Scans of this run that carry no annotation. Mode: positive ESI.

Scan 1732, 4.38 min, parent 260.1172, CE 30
92.0778:6
98.9759:100
104.9928:5
114.9830:6
116.9862:47
117.0228:4
119.0192:7
132.1383:9
134.9965:11
135.0334:4
135.9564:6
140.0019:12
142.0349:8
153.9672:7
157.9761:4
158.0125:22
158.9730:16
159.0325:5
160.0454:40
161.0655:9
175.9852:10
176.0234:10
176.9830:27
177.0436:8
178.0559:12
179.0521:5
179.0757:3
194.9940:4

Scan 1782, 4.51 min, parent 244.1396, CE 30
81.0703:5
98.9759:50
101.0088:44
102.9686:5
103.0061:8
104.9927:8
116.9862:27
119.0192:100
120.0198:16
121.0169:8
124.0252:7
137.0293:23
140.0018:7
142.0350:74
143.0365:13
144.0325:18
160.0453:68
161.0414:13
161.0658:90
162.0670:11
163.0638:8
176.9828:8
177.9809:11
178.0558:10
179.0769:34
181.0740:6
184.0831:7
203.8612:5

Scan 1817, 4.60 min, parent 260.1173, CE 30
92.0760:4
98.9759:100
99.9795:4
104.9922:3
114.9829:7
116.9863:47
119.0194:5
132.1385:9
134.9966:11
135.1153:3
135.9566:6
140.0019:9
142.0348:7
153.9674:5
157.9738:3
158.0121:18
158.9725:18
160.0456:35
161.0653:6
164.9302:5
175.9851:7
176.0232:10
176.9830:29
177.0172:4
177.0426:8
177.9805:4
178.0560:11
195.0534:3

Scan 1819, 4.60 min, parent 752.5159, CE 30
54.2335:30
70.1735:39
82.3736:34
89.0603:100
96.3073:38
163.2293:43
179.8717:37

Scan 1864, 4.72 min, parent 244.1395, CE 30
98.9759:46
101.0088:32
104.9929:7
116.9860:22
119.0192:100
120.0201:11
121.0167:20
124.0245:10
125.9696:5
128.1275:5
134.9967:5
137.0293:23
140.0017:6
142.0350:59
143.0372:9
144.0323:13
158.0132:9
158.9730:5
160.0454:58
161.0432:7
161.0659:62
162.0422:13
162.0665:10
163.0638:10
178.0550:10
179.0764:33
184.0811:5

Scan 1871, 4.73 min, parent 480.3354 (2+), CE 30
90.9828:55
95.1786:73
121.8789:62
136.9405:100
144.8308:63
161.9682:59
238.5371:77
257.2458:60
397.8538:76
466.6716:69
721.0233:69
955.6010:73

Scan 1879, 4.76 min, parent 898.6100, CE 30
74.0318:44
78.0032:48
85.1021:55
89.0603:100
101.0235:49
261.9937:52
826.7005:61

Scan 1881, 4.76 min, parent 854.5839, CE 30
78.9577:43
89.0603:100
92.0784:60
133.0858:72
301.1776:47
422.5100:51
457.6717:58
521.8619:52
622.5362:53
627.5807:51

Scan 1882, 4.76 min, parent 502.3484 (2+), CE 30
78.0582:65
89.0601:100
100.4931:65
102.1283:74
209.5333:71
433.9594:84
436.8191:84
448.7692:74
656.0144:93

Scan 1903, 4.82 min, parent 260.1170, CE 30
98.9758:100
99.9793:5
104.9927:4
114.9829:9
116.9863:47
117.0226:4
119.0190:6
132.1384:9
134.9965:14
140.0019:12
142.0349:8
153.9673:7
157.9740:4
158.0125:26
158.9721:16
159.1600:3
159.9773:4
160.0456:40
161.0408:4
161.0662:5
175.9850:13
176.0230:11
176.9826:26
177.0184:6
177.0431:12
177.9801:4
178.0567:8
194.9935:5

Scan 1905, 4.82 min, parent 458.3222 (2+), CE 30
65.3974:38
66.4292:44
71.0864:56
71.2485:41
79.7121:42
82.8782:49
92.0801:100
99.3140:42
119.0472:50
133.0862:68
148.1676:43
193.8230:45
223.8645:45
255.0645:48
309.4954:52
374.6285:49
432.6209:45

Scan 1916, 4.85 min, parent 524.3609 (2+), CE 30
82.3376:43
89.0605:61
97.5213:42
104.4025:45
104.9110:45
111.8327:43
128.7419:50
133.0858:100
149.9748:47
215.3693:41
244.6618:44
375.0489:54
440.5990:51
564.7855:57
796.0728:61

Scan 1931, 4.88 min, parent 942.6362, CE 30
89.0605:100
112.0093:47
133.0862:62
147.8877:52
446.4501:56
465.7580:57
618.4324:51

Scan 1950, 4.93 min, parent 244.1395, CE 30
62.9338:4
79.9068:5
98.9759:52
101.0089:35
104.9929:12
111.0185:5
116.9860:23
119.0191:100
120.0202:11
121.0171:10
124.0247:12
127.1713:5
128.9535:6
134.9966:11
137.0297:24
142.0349:61
143.0375:6
143.0558:8
144.0319:11
158.0121:13
160.0454:63
161.0412:12
161.0658:84
162.0424:13
162.0674:9
177.9807:6
178.0561:14
179.0768:29

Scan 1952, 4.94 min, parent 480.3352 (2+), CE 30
89.0604:100
92.0752:46
133.0859:49
136.9405:70
141.0881:38
156.8846:38
230.9943:39
303.5468:37
356.5445:50
425.0278:47
579.4291:51
638.8001:46
862.7600:49
931.1359:45

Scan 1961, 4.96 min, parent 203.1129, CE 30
57.0708:37
98.9759:27
101.0089:8
114.9830:9
116.9862:14
118.9675:16
119.0191:25
120.0201:6
133.9910:5
134.9968:7
135.9564:9
137.0294:10
141.1020:7
142.0348:13
149.0233:100
153.9671:9
158.9726:5
159.9707:6
160.0451:20
161.0401:5
161.0662:7
162.0421:5
176.9831:25
177.9802:18
178.0564:6
179.0763:7
179.9786:5
201.1597:4

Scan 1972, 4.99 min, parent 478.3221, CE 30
69.9497:3
92.0786:6
96.0987:3
108.0923:3
129.1376:3
136.9402:3
181.7951:3
210.2404:3
290.0116:4
402.0323:3
478.3213:100

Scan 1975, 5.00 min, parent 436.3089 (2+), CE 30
62.5157:63
66.9585:53
68.3405:55
71.0862:65
92.0774:100
260.7875:72
294.4805:70

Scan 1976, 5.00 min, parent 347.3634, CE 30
96.9686:13
104.9929:25
118.1231:100
190.8014:15
230.2477:66
238.9375:16
286.1763:15
289.3530:18
312.1660:17

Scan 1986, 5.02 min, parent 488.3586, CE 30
59.0612:36
62.9346:26
88.1128:100
89.0603:43
101.0957:28
102.0919:37
103.0192:30
133.0852:36
199.9355:29

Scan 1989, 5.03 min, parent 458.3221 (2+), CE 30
65.9473:44
68.1048:44
71.0862:66
79.1121:43
89.0603:100
120.4889:59
159.6186:46
305.8722:49
501.9758:56
516.2314:52
672.8987:58
710.6897:61
891.3811:60

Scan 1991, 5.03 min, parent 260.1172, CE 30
98.9758:100
99.9788:3
101.0087:3
104.9928:4
114.9829:8
116.9863:39
117.0225:5
119.0193:7
132.1386:15
134.9967:16
135.9566:6
140.0021:11
142.0351:9
146.1541:4
158.0123:19
158.9729:18
159.0329:3
160.0455:38
161.0406:6
161.0659:6
175.9855:10
176.0230:10
176.9831:24
177.0184:5
177.0431:13
177.9804:4
178.0562:9
194.9934:5

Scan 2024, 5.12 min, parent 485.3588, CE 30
59.0613:100
88.1127:54
89.0602:45
92.0775:39
102.0921:67
372.8282:38

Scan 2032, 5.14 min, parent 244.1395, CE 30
98.9759:46
101.0089:30
104.9929:16
116.9864:32
119.0192:100
120.0207:6
121.0168:12
124.0246:11
137.0292:18
139.0266:7
140.0015:9
142.0351:80
144.0323:14
158.0128:8
160.0454:77
161.0410:21
161.0659:79
162.0428:14
162.0677:21
163.0630:10
178.0562:11
179.0765:36
181.0741:16

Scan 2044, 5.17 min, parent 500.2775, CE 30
59.0614:96
62.0610:100
71.0864:74
74.1020:52
89.0603:90
92.0775:51
102.1282:100
133.0866:94
138.0330:55
449.7974:62

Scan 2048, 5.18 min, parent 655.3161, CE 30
82.9522:81
181.0260:100
350.2103:96
444.5117:81

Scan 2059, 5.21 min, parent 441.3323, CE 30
59.0612:100
78.0990:20
129.9145:23
412.2478:20

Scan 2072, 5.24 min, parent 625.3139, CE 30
62.6603:23
69.6398:27
77.6776:25
93.7440:33
94.6055:27
332.5640:26
368.0583:28
542.5501:32
625.3112:100

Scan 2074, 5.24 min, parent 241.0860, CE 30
69.0707:3
89.0601:4
98.9758:100
99.9792:3
101.0090:4
102.1277:4
103.0759:9
114.9827:5
116.9861:47
117.0228:5
119.0193:7
134.9963:15
135.9564:5
140.0014:10
142.0348:12
153.9665:4
157.9747:3
158.0125:15
158.9722:11
160.0453:30
161.0661:14
175.9848:14
176.0226:5
176.9833:16
177.0429:4
177.9807:8
178.0565:8
179.0771:5

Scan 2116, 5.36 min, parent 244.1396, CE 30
73.9817:8
92.0799:7
95.0862:9
98.9759:73
101.0089:43
102.9688:11
104.9929:22
116.9861:24
119.0191:100
120.0202:16
121.0165:22
137.0294:31
142.0351:82
143.0369:15
144.0319:12
158.0111:8
160.0455:80
161.0476:12
161.0658:94
162.0431:19
162.0664:19
163.0637:20
176.9832:12
177.9811:16
178.0554:24
179.0767:22
219.2703:8

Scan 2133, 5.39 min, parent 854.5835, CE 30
78.0787:44
87.0447:67
89.0604:100
92.0786:78
129.8893:56
156.9205:51
332.1613:61
349.7088:56

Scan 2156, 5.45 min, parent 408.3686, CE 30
57.0708:26
59.0613:30
88.1124:37
89.0605:100
368.9127:39

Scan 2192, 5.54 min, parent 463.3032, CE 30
59.0612:26
136.9400:17
141.0826:12
242.8166:13
258.1909:13
397.7628:12
398.3632:12
447.8181:12
450.8345:13
463.3013:100

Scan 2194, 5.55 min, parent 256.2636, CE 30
71.0861:26
80.9485:29
92.0789:44
95.0861:40
98.9760:100
99.0807:28
116.9862:34
128.9544:26
158.0125:66
175.9852:57
176.0236:77
194.9933:63
256.2628:99

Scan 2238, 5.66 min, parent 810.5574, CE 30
68.9991:43
87.0450:45
89.0604:100
92.0759:59
133.0861:50
782.8748:47

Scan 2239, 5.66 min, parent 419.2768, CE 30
57.0708:19
65.9603:17
69.0250:15
130.9870:19
171.1384:100
207.9333:21
419.2745:88

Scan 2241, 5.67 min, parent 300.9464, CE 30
59.0612:14
94.0633:16
104.9927:18
120.0196:16
136.9403:21
240.2322:100
298.3468:29

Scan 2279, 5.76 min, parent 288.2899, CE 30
57.0709:30
59.0613:22
104.9931:34
106.0865:42
128.9540:29
143.0244:28
190.7913:27
230.2480:52
288.2891:100

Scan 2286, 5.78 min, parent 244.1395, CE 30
77.0236:6
98.9757:46
101.0090:38
101.9505:6
116.9862:28
119.0191:100
120.0201:12
121.0165:16
124.0252:10
128.9536:11
137.0296:18
142.0350:64
143.0366:10
143.0552:11
144.0327:10
158.0128:7
160.0460:51
161.0407:14
161.0658:67
162.0429:8
162.0669:13
163.0632:11
179.0756:33

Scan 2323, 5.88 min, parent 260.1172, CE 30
92.0755:6
92.0804:5
98.9759:100
101.0088:5
104.9925:5
114.9830:6
116.9862:44
119.0194:7
132.1385:16
134.9962:15
135.9567:4
140.0018:9
142.0350:7
153.9673:4
158.0125:16
158.9726:18
160.0455:28
161.0403:4
161.0658:9
175.9853:8
176.0233:10
176.9832:28
177.0186:6
177.0436:12
177.9805:5
178.0559:8
194.9935:4
258.2798:5

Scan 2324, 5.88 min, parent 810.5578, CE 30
58.3226:36
58.3300:36
58.8142:36
89.0604:100
125.7051:50
133.0859:61
464.3017:45

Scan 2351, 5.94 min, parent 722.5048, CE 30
67.9170:23
89.0603:100
133.0859:44
177.1116:27
184.0736:64
269.8910:23
291.2297:30

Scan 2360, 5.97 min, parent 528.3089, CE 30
81.0704:56
88.1126:58
89.0607:47
92.0765:100
114.9971:59
134.9808:53
286.1238:58
313.1700:62
341.3045:82
387.2877:79

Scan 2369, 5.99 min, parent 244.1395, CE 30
58.0667:7
63.8943:8
92.0760:10
98.9759:60
101.0088:43
104.9927:18
116.9863:27
119.0192:100
120.0215:9
121.0166:16
124.0245:11
134.9961:16
137.0296:24
139.1362:7
142.0349:65
144.0321:13
158.0127:11
160.0454:65
161.0403:13
161.0659:83
162.0421:12
162.0673:14
163.0639:18
177.9800:12
178.0564:17
179.0767:38
206.2564:8
224.8948:7

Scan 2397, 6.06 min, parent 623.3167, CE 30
58.8109:56
59.8126:46
62.4784:52
65.8740:55
86.4270:53
136.6424:54
184.0731:100
259.4321:68
462.5983:63
510.4308:66

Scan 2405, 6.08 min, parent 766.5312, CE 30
59.0647:31
65.9990:36
68.0179:36
71.0863:51
79.0320:37
89.0603:100
92.0802:36
117.8818:41
124.0235:42
125.9497:44
133.0861:56
169.8257:46
395.9020:46
405.3402:47
519.0505:39
549.4352:46
551.5668:43
562.5519:47
682.1976:42
696.7531:41

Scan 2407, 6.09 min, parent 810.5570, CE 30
89.0601:100
92.0760:50
120.0060:53
133.0856:56
177.0365:52
221.0046:49
232.2086:52
279.1333:50
545.8503:53
568.4887:60

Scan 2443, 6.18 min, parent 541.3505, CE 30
59.0612:61
70.9167:23
77.0347:30
92.0772:77
116.9429:29
146.9811:29
323.7710:32
369.3369:100
370.3426:43

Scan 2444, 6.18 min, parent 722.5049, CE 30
89.0604:100
92.0765:55
133.0859:67
239.1624:32
293.1204:34

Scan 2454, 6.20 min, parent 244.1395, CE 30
69.0703:7
84.9818:8
92.0766:9
98.9758:68
101.0085:43
101.9506:9
104.9929:18
116.9864:37
119.0191:100
120.0197:11
121.0165:17
124.0245:12
132.9033:8
134.9969:8
137.0292:25
142.0353:67
144.0325:13
158.0118:10
160.0452:69
161.0389:11
161.0659:90
162.0430:14
162.0671:19
176.9836:10
177.9801:10
179.0763:37
201.2043:7

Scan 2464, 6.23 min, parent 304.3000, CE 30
57.0708:12
58.0660:17
84.0603:13
91.0548:42
92.0759:14
104.9928:26
138.9389:16
182.9059:14
212.2374:35
221.1510:14
240.2332:29
302.3045:30
304.2989:100

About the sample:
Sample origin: Homo sapiens
Acquired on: Thermo Q Exactive Orbitrap
Sample: genotype: IFITM3 overexpression; strain: THP1; material: cultured cells; group: THP1 Oe-IFITM3; chromatography: Reversed phase; ACQUITY UPLC HSS T3 (150 x 2.1mm,1.8um)
Title: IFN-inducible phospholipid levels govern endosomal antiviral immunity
